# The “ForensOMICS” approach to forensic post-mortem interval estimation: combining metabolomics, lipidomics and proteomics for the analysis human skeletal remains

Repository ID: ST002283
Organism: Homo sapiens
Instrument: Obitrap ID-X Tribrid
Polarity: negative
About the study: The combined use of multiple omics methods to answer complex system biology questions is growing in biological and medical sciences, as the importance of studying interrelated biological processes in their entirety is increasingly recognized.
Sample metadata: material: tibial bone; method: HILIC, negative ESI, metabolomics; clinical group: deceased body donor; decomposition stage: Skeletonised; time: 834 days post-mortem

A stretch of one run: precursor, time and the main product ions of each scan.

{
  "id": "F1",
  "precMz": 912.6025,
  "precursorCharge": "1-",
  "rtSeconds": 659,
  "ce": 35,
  "peak_mz": [255.024, 260.142, 300.705, 519.499, 637.531, 652.593, 657.958, 672.115, 745.508, 759.526, 776.549, 784.066, 791.032, 866.596],
  "rel_int": [0.03, 0.04, 0.03, 0.04, 0.04, 0.04, 0.04, 0.04, 0.04, 0.08, 0.23, 0.04, 0.04, 1.00]
}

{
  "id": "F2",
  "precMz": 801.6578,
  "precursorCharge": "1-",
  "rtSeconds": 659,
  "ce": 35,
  "peak_mz": [93.082, 112.985, 114.971, 115.091, 197.162, 227.200, 259.055, 322.972, 420.476, 509.444, 562.413],
  "rel_int": [0.29, 0.49, 0.54, 0.35, 0.52, 1.00, 0.57, 0.57, 0.71, 0.62, 0.58]
}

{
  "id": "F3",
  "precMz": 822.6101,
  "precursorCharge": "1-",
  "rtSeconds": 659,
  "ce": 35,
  "peak_mz": [100.016, 105.111, 170.884, 189.210, 552.277, 629.397, 676.447],
  "rel_int": [0.41, 0.45, 0.69, 0.68, 0.75, 0.90, 1.00]
}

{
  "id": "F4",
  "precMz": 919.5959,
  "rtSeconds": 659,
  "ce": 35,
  "peak_mz": [100.933, 115.920, 158.974, 467.472, 609.508, 741.526, 741.604, 873.700],
  "rel_int": [0.05, 0.03, 0.06, 0.02, 0.02, 0.03, 1.00, 0.35]
}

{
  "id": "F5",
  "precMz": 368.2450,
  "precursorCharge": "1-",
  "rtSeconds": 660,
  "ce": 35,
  "peak_mz": [76.904, 90.005, 155.994, 199.045, 224.076, 263.217, 269.082, 271.088, 296.097, 319.962, 324.091, 342.907],
  "rel_int": [0.26, 0.33, 0.28, 0.33, 0.43, 0.28, 0.32, 0.28, 0.35, 0.28, 1.00, 0.30]
}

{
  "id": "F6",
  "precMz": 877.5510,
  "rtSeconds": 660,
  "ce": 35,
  "peak_mz": [100.933, 115.920, 158.974, 609.506, 627.518, 699.557, 741.605, 831.654],
  "rel_int": [0.04, 0.02, 0.03, 0.05, 0.04, 1.00, 0.81, 0.79]
}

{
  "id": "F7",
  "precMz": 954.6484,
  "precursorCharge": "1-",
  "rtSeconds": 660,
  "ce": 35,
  "peak_mz": [122.945, 294.829, 324.145, 388.207, 425.438, 432.470, 483.287, 555.945, 647.184, 776.542, 777.543, 802.573, 819.582, 909.646],
  "rel_int": [0.04, 0.04, 0.04, 0.04, 0.04, 0.04, 0.04, 0.03, 0.04, 0.04, 0.38, 0.05, 0.15, 1.00]
}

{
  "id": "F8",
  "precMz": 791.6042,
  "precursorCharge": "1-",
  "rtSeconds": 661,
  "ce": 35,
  "peak_mz": [112.985, 128.150, 181.994, 191.988, 212.903, 306.822, 517.300, 627.519, 655.549, 699.552, 717.954, 729.562, 745.599],
  "rel_int": [0.07, 0.05, 0.06, 0.07, 0.06, 0.06, 0.07, 0.30, 1.00, 0.10, 0.07, 0.08, 0.46]
}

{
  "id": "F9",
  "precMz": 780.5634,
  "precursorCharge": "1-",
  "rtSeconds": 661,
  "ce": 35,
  "peak_mz": [98.926, 104.093, 146.902, 151.909, 304.912, 312.683, 317.979, 396.333, 428.289, 493.302, 524.074, 702.017, 734.457],
  "rel_int": [0.45, 0.47, 0.70, 0.64, 0.96, 0.88, 0.80, 0.91, 0.88, 0.90, 0.94, 1.00, 0.89]
}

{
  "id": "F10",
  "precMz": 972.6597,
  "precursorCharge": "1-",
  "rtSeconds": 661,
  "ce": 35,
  "peak_mz": [165.884, 210.923, 332.722, 375.864, 460.104, 540.848, 556.333, 687.487, 776.548, 794.557, 908.642],
  "rel_int": [0.07, 0.09, 0.09, 0.09, 0.10, 0.09, 0.09, 0.13, 0.45, 1.00, 0.15]
}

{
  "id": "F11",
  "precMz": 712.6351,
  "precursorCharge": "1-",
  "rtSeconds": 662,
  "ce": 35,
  "peak_mz": [155.810, 174.956, 242.180, 277.231, 304.914, 442.957, 521.681, 573.020, 702.241],
  "rel_int": [0.30, 0.50, 0.29, 0.31, 1.00, 0.32, 0.36, 0.41, 0.35]
}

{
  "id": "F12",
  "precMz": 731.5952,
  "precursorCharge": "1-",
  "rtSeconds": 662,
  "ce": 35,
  "peak_mz": [261.164, 347.108, 400.289, 461.307, 462.287, 463.289, 476.315, 548.069, 553.340, 594.382, 595.387, 635.057, 685.438, 731.601],
  "rel_int": [0.05, 0.05, 0.06, 1.00, 0.13, 0.19, 0.05, 0.05, 0.23, 0.07, 0.19, 0.05, 0.27, 0.61]
}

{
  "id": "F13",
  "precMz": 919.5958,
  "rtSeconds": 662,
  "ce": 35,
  "peak_mz": [100.933, 115.920, 158.974, 405.185, 609.508, 627.519, 741.604, 873.700],
  "rel_int": [0.07, 0.02, 0.05, 0.02, 0.04, 0.03, 1.00, 0.36]
}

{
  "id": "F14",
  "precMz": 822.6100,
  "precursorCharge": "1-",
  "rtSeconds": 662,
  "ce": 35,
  "peak_mz": [111.963, 152.929, 189.083, 195.150, 210.178, 287.795, 439.791, 517.015, 525.079, 572.649, 585.387, 642.316],
  "rel_int": [0.54, 0.80, 0.84, 0.87, 0.74, 0.99, 1.00, 0.86, 0.98, 0.92, 0.91, 0.92]
}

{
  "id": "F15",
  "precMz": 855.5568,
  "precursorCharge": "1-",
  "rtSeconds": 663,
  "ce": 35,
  "peak_mz": [119.004, 184.070, 233.033, 459.245, 525.393],
  "rel_int": [0.55, 0.97, 0.87, 0.93, 1.00]
}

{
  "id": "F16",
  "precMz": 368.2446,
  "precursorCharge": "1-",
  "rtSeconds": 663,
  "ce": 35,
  "peak_mz": [112.074, 167.919, 199.044, 210.080, 224.076, 324.092, 340.776],
  "rel_int": [0.30, 0.30, 0.34, 0.27, 0.37, 1.00, 0.27]
}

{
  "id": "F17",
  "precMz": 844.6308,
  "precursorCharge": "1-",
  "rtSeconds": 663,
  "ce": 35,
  "peak_mz": [100.913, 120.944, 123.062, 124.067, 146.933, 234.759, 331.131, 380.689, 468.473, 515.627, 535.917, 536.789, 627.516, 790.744],
  "rel_int": [0.55, 0.54, 0.72, 0.55, 0.56, 0.78, 0.83, 0.75, 0.76, 0.77, 0.83, 0.94, 1.00, 0.88]
}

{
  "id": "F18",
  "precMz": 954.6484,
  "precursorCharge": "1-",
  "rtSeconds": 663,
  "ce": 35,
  "peak_mz": [102.951, 127.925, 218.041, 270.862, 412.494, 715.085, 756.064, 776.545, 777.544, 802.572, 819.580, 891.621, 909.646],
  "rel_int": [0.02, 0.03, 0.03, 0.04, 0.04, 0.04, 0.04, 0.05, 0.33, 0.05, 0.22, 0.08, 1.00]
}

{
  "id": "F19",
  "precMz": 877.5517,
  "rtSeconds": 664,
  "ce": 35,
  "peak_mz": [100.933, 158.974, 609.507, 627.519, 699.557, 741.604, 759.614, 815.622, 831.654],
  "rel_int": [0.03, 0.03, 0.04, 0.04, 1.00, 0.82, 0.02, 0.02, 0.72]
}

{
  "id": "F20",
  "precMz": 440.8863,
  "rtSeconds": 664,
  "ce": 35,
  "peak_mz": [77.100, 103.928, 146.960, 174.955, 255.763, 304.912, 354.889],
  "rel_int": [0.05, 0.05, 0.35, 1.00, 0.06, 0.76, 0.05]
}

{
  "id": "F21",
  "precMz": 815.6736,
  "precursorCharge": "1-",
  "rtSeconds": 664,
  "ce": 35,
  "peak_mz": [88.968, 118.862, 122.982, 159.077, 186.089, 189.210, 204.790, 241.216, 381.903, 574.994],
  "rel_int": [0.41, 0.56, 1.00, 0.63, 0.82, 0.67, 0.72, 0.82, 0.96, 0.82]
}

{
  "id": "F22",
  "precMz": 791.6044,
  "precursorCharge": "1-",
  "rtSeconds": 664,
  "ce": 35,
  "peak_mz": [104.872, 121.968, 158.913, 172.209, 225.078, 231.778, 410.150, 529.533, 534.420, 627.517, 635.085, 655.549, 699.556, 745.599],
  "rel_int": [0.05, 0.05, 0.08, 0.06, 0.07, 0.07, 0.08, 0.08, 0.08, 0.39, 0.07, 1.00, 0.13, 0.62]
}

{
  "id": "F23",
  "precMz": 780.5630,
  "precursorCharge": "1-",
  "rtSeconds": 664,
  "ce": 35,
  "peak_mz": [107.024, 159.905, 161.133, 181.097, 192.140, 261.749, 296.879, 304.912, 553.650, 614.008],
  "rel_int": [0.26, 0.35, 0.42, 0.38, 0.38, 0.39, 0.43, 1.00, 0.45, 0.53]
}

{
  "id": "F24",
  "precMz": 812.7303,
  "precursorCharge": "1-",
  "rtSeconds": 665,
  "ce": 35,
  "peak_mz": [100.040, 122.959, 194.976, 217.228, 256.248, 414.687, 446.804, 460.389, 466.426, 484.435, 498.451, 540.637, 622.940, 766.726],
  "rel_int": [0.09, 0.11, 0.09, 0.09, 0.09, 0.10, 0.10, 0.10, 0.14, 0.32, 0.29, 0.09, 0.10, 1.00]
}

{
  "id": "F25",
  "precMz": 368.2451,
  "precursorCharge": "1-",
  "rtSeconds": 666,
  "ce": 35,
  "peak_mz": [162.194, 224.076, 324.091, 344.177],
  "rel_int": [0.26, 0.53, 1.00, 0.31]
}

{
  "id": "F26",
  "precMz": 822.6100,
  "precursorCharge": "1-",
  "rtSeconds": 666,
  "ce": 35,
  "peak_mz": [111.841, 111.964, 112.900, 122.959, 139.101, 156.095, 200.857, 255.059],
  "rel_int": [0.63, 0.61, 0.63, 0.68, 0.73, 0.74, 0.87, 1.00]
}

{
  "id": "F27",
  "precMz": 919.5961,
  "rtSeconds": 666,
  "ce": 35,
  "peak_mz": [100.933, 115.920, 158.974, 609.507, 741.604, 873.700],
  "rel_int": [0.03, 0.02, 0.06, 0.04, 1.00, 0.37]
}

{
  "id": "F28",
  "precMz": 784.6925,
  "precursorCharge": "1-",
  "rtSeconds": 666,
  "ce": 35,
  "peak_mz": [94.864, 96.047, 133.161, 141.950, 144.181, 158.967, 221.971, 279.329, 487.699, 615.601, 784.696],
  "rel_int": [0.29, 0.34, 0.45, 0.49, 0.48, 0.47, 0.56, 0.56, 0.57, 0.60, 1.00]
}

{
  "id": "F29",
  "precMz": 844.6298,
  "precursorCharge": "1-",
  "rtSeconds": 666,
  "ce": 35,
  "peak_mz": [92.918, 104.001, 105.930, 160.001, 170.048, 172.081, 207.202, 247.929, 313.056, 372.911, 584.260, 627.517],
  "rel_int": [0.28, 0.39, 0.34, 0.53, 0.47, 0.45, 0.53, 0.57, 0.60, 0.64, 0.74, 1.00]
}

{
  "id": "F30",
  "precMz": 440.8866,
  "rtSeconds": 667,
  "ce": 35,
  "peak_mz": [122.832, 146.960, 174.955, 219.900, 271.061, 304.912, 385.846, 407.198],
  "rel_int": [0.06, 0.34, 1.00, 0.05, 0.04, 0.74, 0.05, 0.04]
}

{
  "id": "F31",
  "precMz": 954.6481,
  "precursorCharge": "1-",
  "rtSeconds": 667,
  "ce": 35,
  "peak_mz": [184.116, 299.099, 335.388, 589.481, 687.490, 746.369, 759.518, 776.544, 777.544, 802.568, 819.580, 909.646, 909.748, 939.028],
  "rel_int": [0.03, 0.04, 0.04, 0.04, 0.04, 0.04, 0.04, 0.04, 0.40, 0.07, 0.18, 1.00, 0.05, 0.04]
}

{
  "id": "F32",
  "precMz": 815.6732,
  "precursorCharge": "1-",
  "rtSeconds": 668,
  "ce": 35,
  "peak_mz": [99.093, 99.861, 103.904, 122.863, 131.065, 132.851, 158.041, 187.196, 229.055, 241.216, 326.963, 335.299, 643.289],
  "rel_int": [0.38, 0.31, 0.43, 0.49, 0.52, 0.48, 0.51, 0.50, 0.62, 1.00, 0.65, 0.58, 0.64]
}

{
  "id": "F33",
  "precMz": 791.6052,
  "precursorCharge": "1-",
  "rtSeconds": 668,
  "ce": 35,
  "peak_mz": [91.007, 98.103, 108.040, 189.073, 209.978, 295.808, 320.718, 360.118, 381.412, 599.979, 627.518, 655.550, 699.559, 745.600],
  "rel_int": [0.05, 0.04, 0.05, 0.09, 0.08, 0.08, 0.09, 0.09, 0.09, 0.10, 0.35, 1.00, 0.13, 0.86]
}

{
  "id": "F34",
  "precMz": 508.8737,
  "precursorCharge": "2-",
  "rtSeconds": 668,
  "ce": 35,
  "peak_mz": [146.960, 173.402, 173.411, 174.955, 184.803, 242.260, 289.650, 304.912, 330.380, 372.899, 568.462, 836.656, 903.917, 1014.335],
  "rel_int": [0.04, 0.32, 0.16, 0.52, 0.04, 0.04, 0.04, 1.00, 0.04, 0.14, 0.04, 0.05, 0.04, 0.04]
}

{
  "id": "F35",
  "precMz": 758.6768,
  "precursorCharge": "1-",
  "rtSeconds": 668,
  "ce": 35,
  "peak_mz": [99.043, 199.185, 415.727, 540.792, 562.778, 588.621, 733.265, 758.677],
  "rel_int": [0.17, 0.39, 0.36, 0.36, 0.32, 0.48, 0.37, 1.00]
}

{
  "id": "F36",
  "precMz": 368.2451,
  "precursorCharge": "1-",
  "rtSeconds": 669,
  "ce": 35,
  "peak_mz": [92.045, 123.035, 156.997, 185.123, 199.044, 224.076, 242.998, 296.097, 324.091, 334.342],
  "rel_int": [0.22, 0.27, 0.27, 0.29, 0.33, 0.54, 0.26, 0.59, 1.00, 0.25]
}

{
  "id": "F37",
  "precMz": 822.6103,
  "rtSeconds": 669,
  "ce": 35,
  "peak_mz": [119.158, 263.064, 558.334, 744.661],
  "rel_int": [0.56, 0.75, 0.90, 1.00]
}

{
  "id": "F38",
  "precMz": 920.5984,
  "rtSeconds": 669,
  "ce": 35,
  "peak_mz": [100.933, 115.920, 158.974, 411.219, 454.832, 610.510, 627.516, 628.519, 741.605, 742.606, 794.556, 814.797, 874.702],
  "rel_int": [0.04, 0.03, 0.04, 0.02, 0.02, 0.03, 0.02, 0.02, 0.19, 1.00, 0.04, 0.02, 0.44]
}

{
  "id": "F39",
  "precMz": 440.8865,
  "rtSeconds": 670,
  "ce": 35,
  "peak_mz": [85.045, 146.960, 174.955, 304.912, 345.204, 380.873],
  "rel_int": [0.05, 0.37, 1.00, 0.85, 0.06, 0.06]
}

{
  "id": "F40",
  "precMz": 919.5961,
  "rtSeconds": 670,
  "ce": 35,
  "peak_mz": [100.933, 115.920, 158.974, 609.506, 741.525, 741.603, 873.699],
  "rel_int": [0.04, 0.02, 0.04, 0.05, 0.03, 1.00, 0.36]
}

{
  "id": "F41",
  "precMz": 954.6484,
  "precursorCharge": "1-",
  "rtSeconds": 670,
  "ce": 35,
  "peak_mz": [116.151, 134.823, 136.871, 168.863, 182.956, 368.013, 577.592, 776.544, 777.543, 785.257, 819.583, 891.624, 909.646],
  "rel_int": [0.03, 0.02, 0.02, 0.03, 0.03, 0.04, 0.04, 0.06, 0.42, 0.04, 0.14, 0.05, 1.00]
}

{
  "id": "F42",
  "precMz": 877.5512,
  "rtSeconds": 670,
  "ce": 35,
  "peak_mz": [158.974, 609.507, 627.518, 699.557, 741.604, 759.614, 831.653],
  "rel_int": [0.02, 0.04, 0.04, 1.00, 0.78, 0.02, 0.58]
}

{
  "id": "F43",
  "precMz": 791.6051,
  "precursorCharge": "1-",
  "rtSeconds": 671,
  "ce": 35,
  "peak_mz": [102.096, 157.147, 199.053, 213.816, 247.266, 365.213, 367.252, 389.200, 527.796, 627.517, 655.549, 699.556, 745.399, 745.599],
  "rel_int": [0.04, 0.08, 0.07, 0.07, 0.08, 0.10, 0.09, 0.09, 0.09, 0.29, 0.99, 0.14, 0.12, 1.00]
}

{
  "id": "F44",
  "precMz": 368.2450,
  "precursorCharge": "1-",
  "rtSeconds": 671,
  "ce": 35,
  "peak_mz": [187.187, 198.797, 199.044, 224.076, 253.924, 285.936, 296.096, 302.206, 324.091],
  "rel_int": [0.26, 0.28, 0.39, 0.39, 0.28, 0.27, 0.33, 0.29, 1.00]
}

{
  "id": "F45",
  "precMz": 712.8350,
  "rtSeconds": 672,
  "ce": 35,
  "peak_mz": [90.983, 155.150, 165.879, 174.956, 238.050, 257.846, 278.108, 304.915, 406.470, 445.909, 501.897],
  "rel_int": [0.18, 0.16, 0.20, 0.59, 0.15, 0.16, 0.15, 1.00, 0.15, 0.15, 0.16]
}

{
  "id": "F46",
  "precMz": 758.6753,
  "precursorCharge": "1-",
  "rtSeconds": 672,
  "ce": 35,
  "peak_mz": [120.879, 123.009, 124.064, 133.862, 196.166, 234.972, 306.085, 319.398, 348.858, 424.983, 555.909, 697.421, 758.677],
  "rel_int": [0.23, 0.30, 0.31, 0.26, 0.36, 0.35, 0.34, 0.41, 0.41, 0.37, 0.39, 0.46, 1.00]
}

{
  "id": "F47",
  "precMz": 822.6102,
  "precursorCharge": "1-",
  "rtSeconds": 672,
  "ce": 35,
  "peak_mz": [98.931, 152.154, 184.069, 192.836, 199.032, 387.456, 660.086],
  "rel_int": [0.40, 0.75, 0.80, 0.76, 0.71, 1.00, 0.86]
}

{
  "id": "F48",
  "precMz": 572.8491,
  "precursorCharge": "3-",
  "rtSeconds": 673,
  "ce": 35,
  "peak_mz": [164.926, 173.404, 174.955, 188.859, 232.913, 242.942, 300.900, 310.928, 368.887, 436.877, 526.334, 821.409, 1339.358, 1468.182],
  "rel_int": [0.44, 1.00, 0.29, 0.13, 0.43, 0.26, 0.38, 0.12, 0.43, 0.12, 0.22, 0.12, 0.12, 0.14]
}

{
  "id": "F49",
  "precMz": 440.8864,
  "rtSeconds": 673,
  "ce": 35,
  "peak_mz": [146.960, 174.955, 182.053, 304.912],
  "rel_int": [0.24, 1.00, 0.04, 0.74]
}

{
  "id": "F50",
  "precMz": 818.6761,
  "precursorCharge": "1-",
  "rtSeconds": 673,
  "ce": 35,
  "peak_mz": [90.966, 109.138, 115.129, 154.913, 159.122, 291.698, 818.676],
  "rel_int": [0.02, 0.02, 0.02, 0.03, 0.03, 0.04, 1.00]
}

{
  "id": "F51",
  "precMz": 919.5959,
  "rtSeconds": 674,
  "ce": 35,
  "peak_mz": [100.933, 115.920, 158.974, 609.508, 741.604, 741.681, 873.700],
  "rel_int": [0.05, 0.03, 0.05, 0.04, 1.00, 0.03, 0.40]
}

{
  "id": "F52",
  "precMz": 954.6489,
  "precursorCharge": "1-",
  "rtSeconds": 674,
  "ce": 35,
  "peak_mz": [101.074, 166.123, 180.962, 191.245, 272.813, 472.672, 479.933, 759.522, 777.542, 816.236, 819.580, 891.631, 909.645, 921.751],
  "rel_int": [0.03, 0.03, 0.03, 0.03, 0.03, 0.03, 0.03, 0.04, 0.36, 0.03, 0.19, 0.06, 1.00, 0.03]
}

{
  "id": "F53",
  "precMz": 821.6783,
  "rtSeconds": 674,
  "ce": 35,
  "peak_mz": [147.144, 151.961, 204.937, 248.947, 274.952, 296.147, 325.306, 346.967, 374.986, 606.793, 626.782, 686.424, 714.980, 821.677],
  "rel_int": [0.06, 0.06, 0.09, 0.07, 0.08, 0.08, 0.07, 0.08, 0.08, 0.10, 0.08, 0.07, 0.08, 1.00]
}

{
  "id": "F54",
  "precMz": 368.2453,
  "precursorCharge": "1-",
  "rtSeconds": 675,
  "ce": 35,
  "peak_mz": [114.124, 174.060, 224.076, 235.925, 243.174, 260.037, 296.096, 324.091, 339.048],
  "rel_int": [0.23, 0.23, 0.35, 0.25, 0.25, 0.23, 0.44, 1.00, 0.24]
}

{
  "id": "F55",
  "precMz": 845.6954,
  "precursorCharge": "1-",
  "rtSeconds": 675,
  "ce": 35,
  "peak_mz": [90.111, 99.012, 110.143, 161.042, 315.821, 549.783, 648.732, 767.377],
  "rel_int": [0.43, 0.42, 0.50, 0.73, 1.00, 0.78, 0.89, 0.86]
}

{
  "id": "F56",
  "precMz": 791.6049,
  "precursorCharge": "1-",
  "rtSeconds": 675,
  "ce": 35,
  "peak_mz": [116.093, 121.915, 186.862, 199.834, 229.192, 288.144, 468.718, 542.141, 620.664, 627.517, 655.550, 699.557, 745.399, 745.599],
  "rel_int": [0.04, 0.05, 0.07, 0.08, 0.07, 0.08, 0.08, 0.08, 0.08, 0.32, 1.00, 0.10, 0.10, 0.77]
}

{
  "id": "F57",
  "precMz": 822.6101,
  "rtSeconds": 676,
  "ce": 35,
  "peak_mz": [100.861, 122.940, 124.167, 148.195, 345.136, 378.844, 564.221, 644.355, 683.748, 725.074],
  "rel_int": [0.46, 0.60, 0.67, 0.67, 0.86, 1.00, 0.79, 0.81, 0.85, 0.76]
}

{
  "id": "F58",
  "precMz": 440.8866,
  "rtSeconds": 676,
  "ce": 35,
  "peak_mz": [70.074, 146.960, 174.955, 187.793, 236.832, 274.310, 304.912],
  "rel_int": [0.05, 0.41, 1.00, 0.05, 0.05, 0.05, 0.88]
}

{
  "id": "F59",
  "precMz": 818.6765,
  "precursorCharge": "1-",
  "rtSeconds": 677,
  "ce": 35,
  "peak_mz": [90.964, 90.966, 97.997, 104.060, 104.906, 172.192, 174.141, 227.242, 231.765, 352.051, 364.291, 430.778, 489.038, 818.676],
  "rel_int": [0.01, 0.02, 0.01, 0.01, 0.01, 0.02, 0.02, 0.02, 0.02, 0.02, 0.02, 0.02, 0.02, 1.00]
}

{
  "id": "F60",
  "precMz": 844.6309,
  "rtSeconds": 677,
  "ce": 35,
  "peak_mz": [100.873, 102.935, 167.904, 264.756, 276.865, 293.173, 316.262, 353.920, 524.003, 627.517, 791.597],
  "rel_int": [0.37, 0.45, 0.66, 0.73, 0.76, 0.76, 0.66, 0.72, 0.80, 1.00, 0.71]
}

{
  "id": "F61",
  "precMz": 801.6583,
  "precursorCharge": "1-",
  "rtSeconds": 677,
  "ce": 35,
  "peak_mz": [114.138, 142.990, 167.180, 201.920, 216.813, 227.200, 239.761, 263.023, 314.677, 329.690, 368.369, 422.928, 501.287, 737.572],
  "rel_int": [0.23, 0.30, 0.25, 0.29, 0.27, 1.00, 0.30, 0.26, 0.29, 0.31, 0.33, 0.35, 0.33, 0.33]
}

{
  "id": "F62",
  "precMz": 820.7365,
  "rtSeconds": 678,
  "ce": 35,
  "peak_mz": [90.944, 106.066, 125.951, 188.194, 227.827, 229.046, 260.914, 281.143, 309.778, 311.826, 430.889, 486.400],
  "rel_int": [0.56, 0.63, 0.78, 0.80, 0.95, 0.87, 1.00, 0.96, 0.86, 0.87, 1.00, 0.90]
}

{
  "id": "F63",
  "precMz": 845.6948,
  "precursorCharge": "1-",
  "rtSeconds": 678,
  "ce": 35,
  "peak_mz": [95.016, 106.846, 165.983, 184.921, 211.141, 214.826, 219.886, 412.679, 429.434, 442.421, 449.992, 845.690],
  "rel_int": [0.19, 0.20, 0.33, 0.30, 0.34, 0.35, 0.31, 0.42, 0.40, 0.37, 0.39, 1.00]
}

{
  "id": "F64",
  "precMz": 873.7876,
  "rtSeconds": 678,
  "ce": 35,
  "peak_mz": [112.985, 118.955, 155.938, 251.810, 281.247, 299.257, 309.278, 337.858, 415.778, 457.678, 477.483, 651.387, 827.731, 873.787],
  "rel_int": [1.00, 0.03, 0.05, 0.06, 0.13, 0.15, 0.61, 0.06, 0.06, 0.06, 0.06, 0.07, 0.22, 0.62]
}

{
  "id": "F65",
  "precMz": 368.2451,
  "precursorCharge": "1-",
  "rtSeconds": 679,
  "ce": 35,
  "peak_mz": [93.106, 224.076, 247.219, 248.949, 256.111, 266.014, 289.945, 296.096, 324.092],
  "rel_int": [0.18, 0.35, 0.24, 0.24, 0.18, 0.24, 0.23, 0.30, 1.00]
}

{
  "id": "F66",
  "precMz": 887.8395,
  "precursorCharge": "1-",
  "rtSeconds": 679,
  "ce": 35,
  "peak_mz": [105.061, 112.054, 133.876, 154.931, 252.907, 339.325, 443.490, 520.976, 547.507, 825.839, 887.839],
  "rel_int": [0.05, 0.05, 0.04, 0.06, 0.05, 0.31, 0.06, 0.07, 0.34, 0.15, 1.00]
}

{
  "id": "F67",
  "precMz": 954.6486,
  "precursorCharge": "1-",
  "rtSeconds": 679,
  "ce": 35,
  "peak_mz": [161.822, 237.867, 395.275, 481.358, 566.497, 665.418, 687.478, 777.545, 786.579, 802.570, 819.579, 837.434, 891.629, 909.646],
  "rel_int": [0.05, 0.05, 0.05, 0.05, 0.05, 0.05, 0.07, 0.44, 0.05, 0.06, 0.20, 0.06, 0.08, 1.00]
}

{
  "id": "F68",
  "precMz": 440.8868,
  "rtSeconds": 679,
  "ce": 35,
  "peak_mz": [107.964, 109.939, 120.970, 146.960, 174.955, 304.912, 378.199],
  "rel_int": [0.05, 0.05, 0.05, 0.29, 1.00, 0.81, 0.05]
}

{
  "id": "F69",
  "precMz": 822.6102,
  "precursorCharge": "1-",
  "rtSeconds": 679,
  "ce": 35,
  "peak_mz": [99.864, 122.991, 124.921, 140.871, 150.064, 222.870, 248.059, 258.794, 265.921, 393.002, 548.036, 729.124],
  "rel_int": [0.66, 0.91, 0.72, 0.70, 0.72, 0.85, 0.93, 0.87, 0.92, 0.93, 0.93, 1.00]
}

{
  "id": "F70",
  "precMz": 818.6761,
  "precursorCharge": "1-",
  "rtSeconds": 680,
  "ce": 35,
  "peak_mz": [122.910, 216.793, 269.914, 284.251, 292.152, 771.467, 780.744, 818.677],
  "rel_int": [0.07, 0.06, 0.07, 0.08, 0.07, 0.08, 0.09, 1.00]
}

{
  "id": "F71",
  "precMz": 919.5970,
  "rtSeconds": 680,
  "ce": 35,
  "peak_mz": [100.933, 158.974, 281.247, 299.258, 309.278, 609.507, 741.526, 741.604, 759.611, 873.699, 873.788],
  "rel_int": [0.04, 0.05, 0.02, 0.03, 0.10, 0.05, 0.03, 1.00, 0.02, 0.37, 0.10]
}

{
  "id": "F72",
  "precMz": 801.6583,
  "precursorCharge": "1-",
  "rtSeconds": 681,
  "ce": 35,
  "peak_mz": [95.060, 100.055, 101.909, 139.133, 175.002, 186.777, 227.200, 294.221, 380.056, 407.811, 585.737, 602.942, 792.883],
  "rel_int": [0.11, 0.09, 0.12, 0.13, 0.16, 0.18, 1.00, 0.17, 0.20, 0.17, 0.19, 0.17, 0.21]
}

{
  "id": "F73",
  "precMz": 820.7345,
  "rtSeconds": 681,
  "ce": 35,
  "peak_mz": [208.793, 252.884, 252.940, 294.732, 315.683, 469.043, 531.141, 616.949, 637.411, 646.197, 688.979, 725.919, 774.637, 810.842],
  "rel_int": [0.74, 0.74, 0.78, 0.76, 0.78, 0.94, 0.87, 0.72, 0.76, 0.74, 0.86, 0.82, 1.00, 0.91]
}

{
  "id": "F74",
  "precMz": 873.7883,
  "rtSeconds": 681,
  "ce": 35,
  "peak_mz": [112.985, 281.246, 282.278, 299.257, 305.308, 309.278, 322.928, 481.404, 563.499, 618.405, 627.519, 705.498, 827.729, 873.789],
  "rel_int": [1.00, 0.17, 0.09, 0.22, 0.06, 0.47, 0.06, 0.08, 0.10, 0.07, 0.10, 0.08, 0.48, 0.36]
}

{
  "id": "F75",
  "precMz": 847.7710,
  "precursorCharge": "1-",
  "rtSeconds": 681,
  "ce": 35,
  "peak_mz": [207.762, 217.025, 271.094, 281.247, 283.262, 299.259, 377.463, 563.502, 599.914, 627.519, 640.109, 669.564, 801.663, 847.773],
  "rel_int": [0.14, 0.14, 0.14, 0.45, 0.80, 0.16, 0.16, 0.16, 0.17, 0.51, 0.15, 1.00, 0.72, 0.87]
}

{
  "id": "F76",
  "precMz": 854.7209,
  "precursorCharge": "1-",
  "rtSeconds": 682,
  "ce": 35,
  "peak_mz": [168.814, 235.937, 243.849, 282.316, 433.509, 453.734, 467.991, 493.674, 762.273, 808.715],
  "rel_int": [0.09, 0.08, 0.08, 0.09, 0.09, 0.11, 0.09, 0.10, 0.12, 1.00]
}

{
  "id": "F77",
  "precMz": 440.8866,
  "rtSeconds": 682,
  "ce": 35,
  "peak_mz": [140.071, 146.960, 174.955, 304.912, 339.975],
  "rel_int": [0.06, 0.30, 1.00, 0.93, 0.06]
}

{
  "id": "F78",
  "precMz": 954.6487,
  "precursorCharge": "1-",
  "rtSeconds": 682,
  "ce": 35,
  "peak_mz": [156.857, 190.243, 280.000, 356.256, 390.911, 481.356, 577.431, 759.522, 776.552, 777.543, 802.575, 819.580, 891.629, 909.646],
  "rel_int": [0.04, 0.04, 0.05, 0.04, 0.04, 0.06, 0.05, 0.09, 0.09, 0.35, 0.05, 0.20, 0.05, 1.00]
}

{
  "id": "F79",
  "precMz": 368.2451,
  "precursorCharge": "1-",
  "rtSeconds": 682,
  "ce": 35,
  "peak_mz": [72.996, 146.894, 199.044, 203.231, 206.808, 224.076, 296.097, 320.219, 324.091],
  "rel_int": [0.24, 0.29, 0.26, 0.21, 0.27, 0.34, 0.61, 0.25, 1.00]
}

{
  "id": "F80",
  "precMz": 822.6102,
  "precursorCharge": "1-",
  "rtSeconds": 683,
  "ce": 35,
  "peak_mz": [89.030, 179.190, 250.876, 255.085, 265.758, 557.280],
  "rel_int": [0.40, 0.71, 0.99, 0.87, 0.77, 1.00]
}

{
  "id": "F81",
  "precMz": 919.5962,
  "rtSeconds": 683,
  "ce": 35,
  "peak_mz": [100.933, 115.920, 158.974, 309.278, 609.507, 627.521, 741.526, 741.604, 873.699, 873.789],
  "rel_int": [0.03, 0.04, 0.04, 0.04, 0.03, 0.02, 0.02, 1.00, 0.33, 0.04]
}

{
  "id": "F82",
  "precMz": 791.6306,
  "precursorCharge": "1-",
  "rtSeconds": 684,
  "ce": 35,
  "peak_mz": [97.907, 176.175, 276.035, 324.357, 455.040, 580.076, 627.517, 655.548, 699.554, 702.269, 715.430, 745.394, 745.598],
  "rel_int": [0.06, 0.08, 0.10, 0.09, 0.09, 0.09, 0.37, 1.00, 0.15, 0.09, 0.09, 0.12, 0.69]
}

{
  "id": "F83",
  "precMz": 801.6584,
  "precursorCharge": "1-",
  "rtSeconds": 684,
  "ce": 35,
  "peak_mz": [89.042, 112.985, 122.976, 130.106, 166.100, 201.954, 217.115, 227.201, 342.722, 448.365, 478.880, 489.084, 500.377, 592.639],
  "rel_int": [0.32, 0.46, 0.36, 0.42, 0.49, 0.45, 0.45, 1.00, 0.54, 0.59, 0.49, 0.50, 0.57, 0.53]
}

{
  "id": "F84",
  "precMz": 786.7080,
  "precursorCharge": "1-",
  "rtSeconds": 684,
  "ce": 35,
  "peak_mz": [96.990, 162.086, 172.831, 228.974, 232.735, 242.943, 311.193, 333.951, 390.717, 597.846, 699.488, 750.730, 786.708],
  "rel_int": [0.11, 0.15, 0.14, 0.16, 0.16, 0.17, 0.16, 0.17, 0.18, 0.18, 0.17, 0.50, 1.00]
}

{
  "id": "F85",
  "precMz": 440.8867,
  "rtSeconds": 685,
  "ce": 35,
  "peak_mz": [111.871, 123.016, 146.960, 156.178, 158.040, 174.955, 190.135, 246.212, 290.895, 304.912, 320.373, 345.830, 416.842, 434.758],
  "rel_int": [0.04, 0.05, 0.26, 0.04, 0.04, 1.00, 0.04, 0.04, 0.04, 0.72, 0.04, 0.05, 0.04, 0.05]
}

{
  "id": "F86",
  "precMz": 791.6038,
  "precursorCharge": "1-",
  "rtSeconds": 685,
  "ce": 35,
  "peak_mz": [108.905, 122.940, 125.891, 132.054, 146.872, 169.822, 208.110, 221.863, 341.883, 404.873, 627.518, 655.550, 699.558, 745.599],
  "rel_int": [0.05, 0.06, 0.06, 0.06, 0.07, 0.09, 0.07, 0.08, 0.08, 0.08, 0.42, 1.00, 0.14, 0.64]
}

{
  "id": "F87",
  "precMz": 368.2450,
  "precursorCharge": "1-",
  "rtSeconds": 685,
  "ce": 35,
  "peak_mz": [65.980, 110.975, 155.190, 183.885, 198.911, 199.045, 208.154, 222.981, 224.076, 296.095, 314.659, 324.091, 332.867],
  "rel_int": [0.40, 0.39, 0.35, 0.42, 0.46, 0.50, 0.41, 0.34, 0.88, 0.38, 0.39, 1.00, 0.39]
}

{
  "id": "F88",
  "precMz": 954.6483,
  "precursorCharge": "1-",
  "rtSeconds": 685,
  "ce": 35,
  "peak_mz": [161.902, 166.076, 201.009, 253.074, 295.267, 399.747, 485.693, 527.479, 725.116, 777.542, 800.532, 819.579, 891.629, 909.646],
  "rel_int": [0.04, 0.04, 0.04, 0.04, 0.04, 0.05, 0.04, 0.05, 0.04, 0.34, 0.04, 0.17, 0.05, 1.00]
}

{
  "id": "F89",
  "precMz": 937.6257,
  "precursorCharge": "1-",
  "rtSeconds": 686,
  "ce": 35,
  "peak_mz": [121.094, 193.991, 218.276, 462.223, 635.897, 654.515, 760.528, 892.621],
  "rel_int": [0.06, 0.09, 0.08, 0.09, 0.09, 0.09, 0.12, 1.00]
}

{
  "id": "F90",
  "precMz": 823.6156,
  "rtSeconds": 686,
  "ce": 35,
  "peak_mz": [121.054, 122.969, 153.174, 326.114, 335.889, 367.338, 397.844, 727.820, 777.535],
  "rel_int": [0.16, 0.13, 0.15, 0.18, 0.19, 0.18, 0.21, 0.19, 1.00]
}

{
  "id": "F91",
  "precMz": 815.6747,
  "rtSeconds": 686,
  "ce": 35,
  "peak_mz": [94.985, 103.868, 113.144, 122.124, 126.862, 144.029, 149.062, 229.904, 241.216, 264.028, 301.704, 447.884, 464.872, 483.774],
  "rel_int": [0.22, 0.21, 0.26, 0.31, 0.29, 0.31, 0.37, 0.45, 1.00, 0.38, 0.39, 0.49, 0.53, 0.47]
}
